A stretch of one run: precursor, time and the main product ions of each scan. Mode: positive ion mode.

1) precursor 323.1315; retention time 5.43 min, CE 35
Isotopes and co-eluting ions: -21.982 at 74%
mz,intensity
323.1313,100
286.6340,19
242.7207,19
173.4642,26
173.4574,26
169.5286,21
147.3830,19
147.3728,28
147.3631,50
147.3529,40
147.3427,25
131.4053,21
70.7127,18
59.4451,18

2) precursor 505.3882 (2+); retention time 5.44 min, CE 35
mz,intensity
860.4966,13
811.4655,15
680.6318,13
668.8897,13
362.7233,17
362.2208,30
333.2412,15
221.1375,36
199.1240,22
177.1113,48
173.4701,16
173.4609,87
133.0852,100
102.0670,19

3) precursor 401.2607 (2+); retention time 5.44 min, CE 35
mz,intensity
503.7050,10
476.1606,11
389.3333,11
321.2780,14
256.1280,18
228.0976,15
192.1980,10
181.6134,9
177.1115,11
174.7250,9
173.4623,100
171.3740,11
109.5309,8
89.0591,14

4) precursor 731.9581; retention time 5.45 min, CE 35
mz,intensity
558.6685,12
473.3171,11
420.1198,11
330.0698,12
264.1639,11
221.1386,14
212.8556,11
208.2016,12
177.1125,11
133.0861,67
89.0598,100
87.0440,23

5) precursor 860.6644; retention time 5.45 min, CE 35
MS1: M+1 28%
mz,intensity
362.7989,65
358.4229,61
346.3722,58
264.9322,65
176.8125,53
149.9153,56
133.0854,100
129.8365,43
117.0905,44
100.8784,37
94.1091,34
91.9977,32

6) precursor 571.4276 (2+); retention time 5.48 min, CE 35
mz,intensity
848.5412,19
785.4949,21
428.7621,21
415.6078,16
341.3418,19
306.9152,15
221.1369,20
198.4931,14
180.3805,15
177.1111,44
173.4643,100
173.4534,31
158.5810,15
133.0851,77

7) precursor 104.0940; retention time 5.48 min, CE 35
mz,intensity
60.0804,100
59.0726,6
58.0648,35

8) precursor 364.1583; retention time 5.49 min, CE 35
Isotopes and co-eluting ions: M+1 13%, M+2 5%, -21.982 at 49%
mz,intensity
364.1580,100
346.1475,7
312.2547,2
278.7126,3
265.1252,2
208.1050,5
151.0957,3
135.0808,2
118.9636,2
97.8782,2
93.1125,2

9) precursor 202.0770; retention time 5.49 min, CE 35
mz,intensity
202.0768,100
182.2936,5
173.4663,15
173.4566,19
88.4547,3
86.0596,3
77.2249,4
67.1220,3
59.5260,4
59.1626,4

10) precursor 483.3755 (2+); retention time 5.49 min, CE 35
mz,intensity
720.8696,44
677.4468,44
664.8968,49
643.6041,50
431.5388,45
368.6172,42
359.5951,43
339.5667,45
254.1811,46
245.6271,38
213.2257,41
173.4601,92
134.9852,37
133.0852,100

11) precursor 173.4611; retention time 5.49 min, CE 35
mz,intensity
149.9197,93
89.9873,92
88.0233,93
70.0644,100
69.9342,95

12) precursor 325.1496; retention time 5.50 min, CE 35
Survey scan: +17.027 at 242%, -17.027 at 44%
mz,intensity
222.1786,15
213.2189,15
209.0837,14
172.1523,15
137.0414,14
70.0647,100

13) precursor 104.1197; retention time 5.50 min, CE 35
mz,intensity
60.0804,100
59.0726,6
58.0648,24

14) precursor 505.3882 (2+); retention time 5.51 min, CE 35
mz,intensity
635.3821,28
547.3287,20
503.3049,21
451.0408,14
448.2141,16
370.7381,15
362.2211,35
324.0497,14
241.1656,14
221.1375,22
177.1113,47
173.4667,38
173.4577,98
133.0852,100

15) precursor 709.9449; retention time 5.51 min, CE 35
mz,intensity
552.3340,18
546.9851,14
440.2107,15
194.1958,12
177.1124,23
162.0387,11
157.1197,13
133.0861,47
117.0911,13
89.0598,100
87.0440,23

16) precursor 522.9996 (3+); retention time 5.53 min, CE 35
mz,intensity
1325.5474,24
1266.5232,22
1106.3721,22
893.7377,21
869.2806,24
794.7949,23
645.7242,22
450.7026,23
273.8518,26
267.1660,25
199.1245,30
177.1117,34
173.4580,100
133.0851,92

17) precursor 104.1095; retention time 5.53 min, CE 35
mz,intensity
104.1064,100
60.0804,45
59.0726,3
58.0648,14

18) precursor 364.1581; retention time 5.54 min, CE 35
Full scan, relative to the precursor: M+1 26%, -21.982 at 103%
mz,intensity
364.1584,100
265.1266,4
208.1050,6
104.9341,3
89.0593,4

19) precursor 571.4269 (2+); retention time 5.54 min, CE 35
mz,intensity
949.7183,10
614.4045,10
353.2138,9
283.1747,12
260.2517,8
218.6792,10
177.1113,32
173.4640,100
173.4546,28
171.4974,9
163.6710,8
134.0882,11
133.0853,74
117.0901,8

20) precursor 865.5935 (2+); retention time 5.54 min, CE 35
mz,intensity
1576.2395,14
1328.4482,12
1180.7262,12
1141.5569,14
1128.6835,16
434.2127,11
403.3121,12
284.5490,12
187.3048,10
173.4593,100

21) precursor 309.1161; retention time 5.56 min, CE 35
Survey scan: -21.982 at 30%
mz,intensity
309.1159,100
265.1253,12
219.8112,8
91.9423,7
80.8994,7
79.9633,7
74.0707,6
59.0488,16

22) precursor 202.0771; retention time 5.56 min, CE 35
mz,intensity
202.0769,100
173.4568,7
154.6883,4
153.7928,3
119.5397,3
76.2410,3
75.1590,3
61.6171,3
56.5433,3
53.2379,3

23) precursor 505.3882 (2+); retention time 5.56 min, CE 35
mz,intensity
891.9749,18
880.1776,18
503.3048,31
496.8743,23
422.8372,16
362.2218,41
355.8084,18
337.1335,17
294.5793,18
221.1381,20
177.1112,50
173.4655,100
173.4558,84
133.0852,100

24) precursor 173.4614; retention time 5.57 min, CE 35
mz,intensity
103.9283,100
98.0333,78
75.9942,83
65.0916,81

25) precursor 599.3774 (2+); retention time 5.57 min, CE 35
mz,intensity
1123.9862,30
913.3058,30
833.2864,26
268.1729,24
221.1376,37
177.1114,49
173.4644,27
173.4575,30
147.3717,31
147.3629,37
147.3541,45
147.3457,38
147.3370,24
133.0853,100

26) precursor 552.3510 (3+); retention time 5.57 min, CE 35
mz,intensity
1426.6344,37
1364.4524,38
967.5315,36
929.3110,38
718.3071,34
679.4036,33
535.4546,100
515.3672,33
427.8206,38
401.6412,34
283.1739,44
221.1369,62
177.1113,86
173.4633,64

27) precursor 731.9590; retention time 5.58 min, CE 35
mz,intensity
402.9861,13
337.3974,13
221.1386,27
177.1122,18
161.9834,15
151.1364,13
138.0551,13
133.0862,89
131.0704,29
114.9824,13
89.0599,100
87.0439,30

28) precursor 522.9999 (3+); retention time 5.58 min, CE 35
mz,intensity
1042.6285,10
941.1875,11
757.0782,10
412.4666,10
362.6794,12
221.1374,15
220.1614,9
193.1545,9
177.1114,20
173.4635,100
173.4539,19
167.5022,10
152.3278,8
133.0851,37

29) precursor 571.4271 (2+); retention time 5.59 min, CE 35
mz,intensity
903.2354,17
680.4082,16
666.5434,16
563.4141,20
408.3537,14
399.7490,16
310.7436,14
268.2549,17
224.9489,14
177.1113,37
173.4668,64
173.4560,78
173.4483,18
133.0852,100

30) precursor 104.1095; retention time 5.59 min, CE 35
mz,intensity
104.1064,100
60.0804,51
59.0726,3
58.0648,16

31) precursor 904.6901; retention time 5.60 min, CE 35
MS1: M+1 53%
mz,intensity
888.6638,100
411.8648,71
299.2845,61
296.8831,56
215.0030,63
133.0851,71
94.9235,27
94.0600,26

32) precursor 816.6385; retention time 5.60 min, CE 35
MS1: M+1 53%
mz,intensity
800.6172,81
550.7580,65
499.6896,56
495.0742,58
448.0216,63
393.9549,63
354.7596,63
325.9089,54
322.0311,53
216.1270,53
204.0196,55
172.1441,48
135.0157,47
89.0593,100

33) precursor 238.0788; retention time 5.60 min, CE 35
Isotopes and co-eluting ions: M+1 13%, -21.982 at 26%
mz,intensity
238.0790,100
152.9609,14
148.0706,12
116.0871,11
115.9689,12
59.0758,15

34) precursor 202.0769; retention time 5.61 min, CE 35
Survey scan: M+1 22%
mz,intensity
202.0769,100
176.9252,4
126.9885,3
124.9432,3
114.9562,3
92.9317,3
71.9546,3
62.9613,3
56.0014,5
53.9083,4

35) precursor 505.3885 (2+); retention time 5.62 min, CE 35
mz,intensity
938.1527,14
635.3787,21
631.3189,13
547.3315,21
496.8742,15
385.3681,15
362.2203,29
286.5575,13
279.8949,16
221.1376,21
199.1250,21
177.1115,44
173.4620,43
133.0854,100

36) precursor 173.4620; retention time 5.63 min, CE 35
mz,intensity
173.4650,100
106.6329,15
90.4121,16
81.1265,15
77.1741,16
65.4938,14
59.6943,15
57.4628,15
56.2460,15
54.9182,15
51.2961,14

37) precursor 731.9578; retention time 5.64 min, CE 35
mz,intensity
640.6599,13
373.0950,12
329.7158,13
178.1151,14
177.1127,31
146.1619,14
133.0863,73
89.0599,100
87.0442,32

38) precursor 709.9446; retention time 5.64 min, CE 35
mz,intensity
664.4598,29
608.3958,19
536.8174,12
458.8752,10
440.2102,12
237.2775,14
219.1229,13
177.1125,31
165.9235,12
133.0862,68
89.0598,100
87.0442,31

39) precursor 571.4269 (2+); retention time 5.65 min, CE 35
mz,intensity
1068.3956,13
850.1049,15
664.6740,14
651.5346,15
578.1628,15
554.9005,15
280.5694,14
222.8013,13
221.1375,25
177.1112,41
173.4621,52
134.0884,17
133.0853,100
117.0904,16

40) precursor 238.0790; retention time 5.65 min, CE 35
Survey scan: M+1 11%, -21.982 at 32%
mz,intensity
238.0789,100
125.1304,9
111.1067,7
92.0973,8
75.9403,8
63.0196,8

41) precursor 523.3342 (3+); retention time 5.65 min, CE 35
mz,intensity
1270.7765,27
1151.9030,26
1027.8118,27
899.1223,23
383.6480,25
240.7884,22
177.1112,51
173.4587,45
147.3819,24
147.3719,34
147.3637,42
147.3549,37
147.3457,28
133.0853,100

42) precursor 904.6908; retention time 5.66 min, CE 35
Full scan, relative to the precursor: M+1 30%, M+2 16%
mz,intensity
820.9347,90
509.9039,77
509.8614,88
421.8401,72
356.4341,91
278.1264,71
146.1064,57
141.0805,59
133.0851,100
109.0100,45
104.8857,47

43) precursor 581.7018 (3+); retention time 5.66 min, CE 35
mz,intensity
537.5330,12
437.5179,12
337.0757,10
318.9204,10
282.2784,19
270.8408,10
224.3270,8
222.7959,9
206.8363,9
177.1116,22
173.4642,100
173.4547,32
155.0722,8
144.1381,9

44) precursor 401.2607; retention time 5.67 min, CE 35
mz,intensity
358.3092,32
334.6823,31
289.8291,36
256.1282,51
255.9804,33
191.1723,30
156.0839,34
89.0593,100
72.0804,100

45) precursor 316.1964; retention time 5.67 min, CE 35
mz,intensity
316.1971,100
297.0340,22
277.0771,19
230.0397,17
192.0034,16
172.1072,52
130.0856,20
122.0893,16
115.0862,23
112.0864,23
80.8721,16
70.0648,33

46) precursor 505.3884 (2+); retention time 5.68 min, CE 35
mz,intensity
886.3562,17
635.3797,19
623.3929,14
547.3318,16
509.6507,14
362.2216,22
352.4000,15
268.1282,11
221.1378,16
217.4465,12
177.1114,41
176.7560,12
173.4591,41
133.0853,100

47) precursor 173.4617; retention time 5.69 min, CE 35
mz,intensity
173.4632,100
129.3001,52
110.2989,40
98.2954,41
97.4420,42
83.9677,45
83.4161,41
78.1301,43
63.1780,49
62.6411,48
51.6129,46
51.2539,52

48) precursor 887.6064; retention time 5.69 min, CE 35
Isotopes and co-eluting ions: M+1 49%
mz,intensity
871.3714,65
806.1022,82
788.4518,77
394.9857,71
208.9048,63
180.7880,55
161.0273,53
133.0851,100
132.0990,53
127.9117,48
114.9610,53
94.9700,36

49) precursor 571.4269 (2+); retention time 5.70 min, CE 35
mz,intensity
1018.0771,13
905.6901,18
563.4128,13
323.4898,14
277.1583,13
244.2873,13
229.3093,13
199.1243,17
178.1152,15
177.1114,57
173.4667,44
173.4573,99
134.0885,15
133.0852,100

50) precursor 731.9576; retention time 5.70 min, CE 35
mz,intensity
610.1851,11
246.2798,10
221.1387,17
199.1254,15
195.1062,12
177.1124,19
162.0268,10
134.9466,12
133.0863,89
100.1183,14
94.9736,10
93.0688,11
89.0598,100
87.0442,32

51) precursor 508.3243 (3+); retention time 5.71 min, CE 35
mz,intensity
1428.3651,13
1363.3726,15
779.2271,12
491.4297,65
385.8914,12
239.1482,14
239.1093,12
221.1371,16
187.5551,11
177.1114,30
174.3301,10
173.4604,100
167.9886,11
133.0852,60

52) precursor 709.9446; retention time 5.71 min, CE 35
mz,intensity
586.4730,18
552.3334,20
521.3931,22
496.2710,28
419.0782,22
372.1845,18
274.7482,20
133.0862,68
89.0598,100
87.0441,40

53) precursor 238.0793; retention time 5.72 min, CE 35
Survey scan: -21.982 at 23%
mz,intensity
238.0790,100
218.8075,15
217.2119,16
149.9531,15
80.0327,15
57.9660,15

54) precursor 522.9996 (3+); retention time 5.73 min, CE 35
mz,intensity
1372.4415,14
1321.1699,13
1283.9279,11
429.2289,11
371.4873,10
278.3696,12
243.6653,10
221.1376,16
199.1239,16
197.6034,10
177.1115,21
173.4600,100
133.0851,61
131.0696,11

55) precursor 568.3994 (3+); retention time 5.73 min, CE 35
mz,intensity
1646.3672,40
942.1038,34
844.4207,38
741.1812,43
551.4485,100
547.5435,35
177.1115,60
173.4653,41
173.4580,50
147.3767,35
147.3676,67
147.3594,82
147.3513,40
147.3422,39

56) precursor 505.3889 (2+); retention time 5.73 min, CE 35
mz,intensity
635.3844,24
547.3315,26
510.8481,16
503.3047,24
362.2205,37
332.1495,14
313.1716,14
281.7825,13
221.1375,21
199.1234,21
177.1113,48
173.4609,68
133.0852,100
131.0695,14

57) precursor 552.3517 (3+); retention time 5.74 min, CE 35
mz,intensity
1402.6564,28
800.6810,27
535.4535,100
430.1404,24
311.2756,25
283.1729,28
199.1250,26
177.1111,41
173.4638,37
173.4564,29
147.3730,31
147.3639,40
147.3558,38
147.3469,33

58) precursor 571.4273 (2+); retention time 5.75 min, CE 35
mz,intensity
594.1284,18
591.0289,16
567.8298,18
554.9003,20
353.7778,16
243.7391,14
221.1374,39
218.8231,14
199.1235,18
177.1115,43
173.4608,31
139.5943,14
134.0883,20
133.0853,100

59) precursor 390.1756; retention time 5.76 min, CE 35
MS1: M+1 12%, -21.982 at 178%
mz,intensity
390.1743,100
360.1326,4
328.7554,4
248.0992,8
244.8588,4
234.1451,3
227.0715,4
194.0894,4
98.8713,4
68.9397,3

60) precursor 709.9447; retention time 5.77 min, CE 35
mz,intensity
664.4597,24
645.8727,16
608.3932,16
541.6573,14
513.7243,15
430.7447,15
323.1849,14
177.1123,28
142.8283,13
133.0863,58
89.0598,100
87.0441,30

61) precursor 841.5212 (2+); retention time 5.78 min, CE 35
mz,intensity
984.1889,59
738.0457,52
660.8179,52
503.4386,50
494.5239,49
339.7925,50
301.1205,53
291.9344,47
279.7345,51
217.5843,46
173.4650,81
173.4562,100
140.7151,37
138.6597,42

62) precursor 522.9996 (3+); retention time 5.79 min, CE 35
mz,intensity
1413.5591,13
1347.9705,13
1328.5262,13
1129.2603,13
847.5406,12
826.3529,12
282.1694,12
236.3860,12
177.1109,39
175.7599,10
173.4663,57
173.4568,100
147.0255,10
133.0852,77

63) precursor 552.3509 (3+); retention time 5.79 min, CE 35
mz,intensity
1298.1426,24
1171.1086,20
830.7235,20
690.1393,20
565.8795,21
535.4549,100
475.1242,22
353.4984,19
295.3258,20
283.1748,19
225.2795,19
177.1111,40
173.4656,100
173.4555,80

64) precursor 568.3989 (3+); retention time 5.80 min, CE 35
mz,intensity
1533.0054,13
1198.5250,14
1060.7916,14
851.5589,13
695.8527,13
591.5683,12
583.7151,14
551.4498,32
460.6194,12
380.1606,12
179.6139,14
177.1113,42
173.4627,100
173.4535,21

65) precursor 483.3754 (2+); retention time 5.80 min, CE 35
mz,intensity
767.6808,22
679.2048,24
658.5642,25
466.7914,22
340.2078,47
283.1745,26
177.1109,42
173.4636,24
173.4568,27
147.3833,22
147.3743,22
147.3643,25
147.3544,28
133.0851,100

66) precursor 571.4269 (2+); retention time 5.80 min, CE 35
mz,intensity
1071.6647,11
748.8189,10
566.3740,11
563.9137,12
563.4162,13
229.5261,10
227.7835,10
221.1373,13
177.1111,41
173.4634,100
173.4540,20
134.0884,11
133.0852,64
117.0903,12

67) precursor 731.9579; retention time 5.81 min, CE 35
mz,intensity
714.7913,12
623.0666,10
583.1921,11
505.5367,10
381.1543,10
285.1024,10
274.8205,10
199.1256,15
183.8378,11
177.1123,23
133.0862,50
104.0609,11
89.0598,100
87.0441,36

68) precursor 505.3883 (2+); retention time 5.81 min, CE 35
mz,intensity
591.3570,19
503.3034,18
496.8749,14
459.2801,15
362.7263,18
362.2221,36
325.2231,15
276.2730,13
233.9313,13
221.1373,22
219.7228,13
177.1114,27
173.4586,31
133.0852,100

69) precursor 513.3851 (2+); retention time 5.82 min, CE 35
mz,intensity
929.5199,48
875.3480,52
826.8124,57
794.2571,45
594.7669,51
367.4123,47
327.5270,50
206.1171,48
177.1112,71
173.4631,85
163.4964,50
147.3598,88
147.3511,62
133.0853,100

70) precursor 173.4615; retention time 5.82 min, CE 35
mz,intensity
173.4647,100
140.6765,16
123.4657,19
116.7342,18
96.6918,17
88.8592,15
82.9996,16
70.5837,17
59.8098,16
58.6272,16
57.4292,17
55.2150,16
53.1900,16
53.1578,16

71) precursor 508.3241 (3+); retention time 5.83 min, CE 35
mz,intensity
1224.3171,11
650.3854,11
568.2946,13
491.4296,52
371.2247,11
357.4131,10
283.3379,11
221.1372,24
195.5889,11
177.1113,23
173.4647,100
173.4551,51
171.1183,9
133.0850,46

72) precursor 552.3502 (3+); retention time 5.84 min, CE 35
mz,intensity
1461.8639,19
679.4084,19
643.8253,17
535.4527,52
527.8318,20
430.3491,21
419.0127,18
334.7007,19
316.7065,19
314.9379,19
221.1370,23
177.1113,53
173.4664,61
173.4568,100

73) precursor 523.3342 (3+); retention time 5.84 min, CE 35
mz,intensity
1435.1808,29
843.1230,23
571.8550,20
318.1255,22
304.9530,20
221.1376,42
210.3975,21
202.4793,19
199.1244,36
177.1114,63
173.4627,35
167.9358,20
163.1199,16
133.0853,100

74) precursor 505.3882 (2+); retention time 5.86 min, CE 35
mz,intensity
861.5970,12
803.1009,12
768.3670,12
503.3077,16
362.7250,13
362.2210,15
297.7019,13
221.1371,16
196.8039,11
184.2289,11
177.1113,25
173.4630,100
173.4536,20
133.0852,73

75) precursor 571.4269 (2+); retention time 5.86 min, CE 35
mz,intensity
437.2752,18
309.1906,15
274.2362,14
273.8314,15
221.6391,14
221.1368,14
199.1232,19
187.8931,14
177.1115,50
173.4655,76
173.4560,70
134.0883,21
133.0851,100
117.0901,25

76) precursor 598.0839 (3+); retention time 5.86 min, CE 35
mz,intensity
968.4263,47
740.2266,53
574.1602,40
498.5570,39
282.7913,36
274.6686,42
177.1113,100
173.4606,85
147.3825,46
147.3735,48
147.3646,67
147.3562,80
147.3473,61
147.3387,60

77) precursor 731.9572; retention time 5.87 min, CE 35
mz,intensity
514.7112,13
402.1613,11
360.7006,11
269.7269,10
221.1382,13
177.1127,30
139.8299,11
133.0863,53
122.8623,11
90.0048,11
89.0598,100
87.0441,17

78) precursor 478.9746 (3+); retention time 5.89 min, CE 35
mz,intensity
974.0148,24
622.6146,21
541.8950,20
385.3642,21
343.9422,20
217.0763,20
177.1113,30
173.4653,26
173.4581,33
147.3851,20
147.3666,30
147.3579,33
147.3312,27
133.0852,100

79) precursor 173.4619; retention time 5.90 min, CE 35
mz,intensity
139.9361,86
111.9127,84
63.9548,76
51.9500,81
51.9256,100

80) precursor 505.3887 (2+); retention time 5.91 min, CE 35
mz,intensity
370.7326,18
362.2214,38
268.4367,14
265.1620,16
221.1373,15
199.1244,20
177.1114,24
173.4649,18
147.3727,18
147.3636,22
147.3542,17
147.3440,18
147.3349,21
133.0852,100

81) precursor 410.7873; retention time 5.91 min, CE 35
mz,intensity
267.2102,100
114.1031,87
108.9371,93
101.9931,92
66.0968,95

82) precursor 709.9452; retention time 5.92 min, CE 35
mz,intensity
694.2090,10
664.4588,24
589.9373,9
552.3375,10
522.6800,8
501.1883,11
490.0671,9
290.7097,10
177.1125,16
144.8968,9
133.0862,72
110.9828,9
89.0598,100
87.0442,25

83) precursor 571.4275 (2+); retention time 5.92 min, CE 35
mz,intensity
914.7838,20
738.2899,18
568.7388,19
497.0234,18
366.2029,18
356.3377,19
221.1371,33
177.1112,52
173.4588,20
147.3621,25
147.3527,21
134.0884,27
133.0852,100
117.0903,23

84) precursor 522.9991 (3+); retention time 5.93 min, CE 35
mz,intensity
1127.9604,24
962.5417,20
534.6892,24
505.9679,23
326.8475,23
243.1507,25
226.8412,20
221.1376,47
199.1251,30
193.3019,20
177.1113,65
173.4657,76
173.4559,77
133.0853,100

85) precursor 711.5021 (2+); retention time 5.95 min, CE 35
mz,intensity
1165.8621,19
1126.3560,24
758.5657,21
700.8629,21
651.2543,19
509.5117,19
355.0584,20
280.6161,16
236.9218,19
203.9018,20
177.1116,27
173.4635,100
133.0851,92
126.6693,15

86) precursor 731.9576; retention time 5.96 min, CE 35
mz,intensity
705.4318,14
586.2813,14
422.8185,14
332.2965,15
221.1382,16
203.9583,14
177.1125,29
138.9986,14
133.0863,79
90.0515,12
89.0599,100
87.0440,26
86.9502,12

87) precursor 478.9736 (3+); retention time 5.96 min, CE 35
mz,intensity
839.7588,34
638.6594,31
217.7029,27
214.8226,24
196.0396,25
188.3132,26
177.1105,49
173.4584,28
170.8724,26
162.0908,25
147.3676,29
147.3579,51
147.3482,36
133.0853,100

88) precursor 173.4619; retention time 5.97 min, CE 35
mz,intensity
173.4605,100
156.0759,49
114.9368,13
88.6271,13
87.3100,13
83.4446,14
82.5725,15
71.5668,14
70.5963,14
63.6383,13
62.2102,12
58.5475,15
54.7013,14
54.6262,13

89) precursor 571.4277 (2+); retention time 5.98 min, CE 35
mz,intensity
563.4113,15
440.2480,12
403.1904,13
312.2031,13
252.4332,14
226.1811,14
221.6392,15
221.1375,15
199.1245,19
198.8300,12
177.1112,59
173.4652,16
173.4565,24
133.0851,100

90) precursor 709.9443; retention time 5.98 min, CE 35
mz,intensity
664.4598,13
553.8864,7
504.1408,8
501.3098,7
491.2866,8
360.3511,7
350.1056,7
329.4091,8
294.1310,8
177.1127,22
133.0863,43
113.0594,7
89.0598,100
87.0442,19

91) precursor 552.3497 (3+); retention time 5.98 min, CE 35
mz,intensity
1424.4578,27
1111.3607,26
853.8516,26
535.4547,100
317.4932,23
283.1741,29
221.1373,70
199.1246,47
188.4351,19
179.8642,22
177.1111,50
173.4585,78
169.9166,18
156.5709,18

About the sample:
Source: Homo sapiens
MS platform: Obitrap ID-X Tribrid
Method: HILIC, positive ESI, metabolomics
Material: tibial bone
Clinical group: deceased body donor
Time: 834 days post-mortem
Decomposition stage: Skeletonised
Project: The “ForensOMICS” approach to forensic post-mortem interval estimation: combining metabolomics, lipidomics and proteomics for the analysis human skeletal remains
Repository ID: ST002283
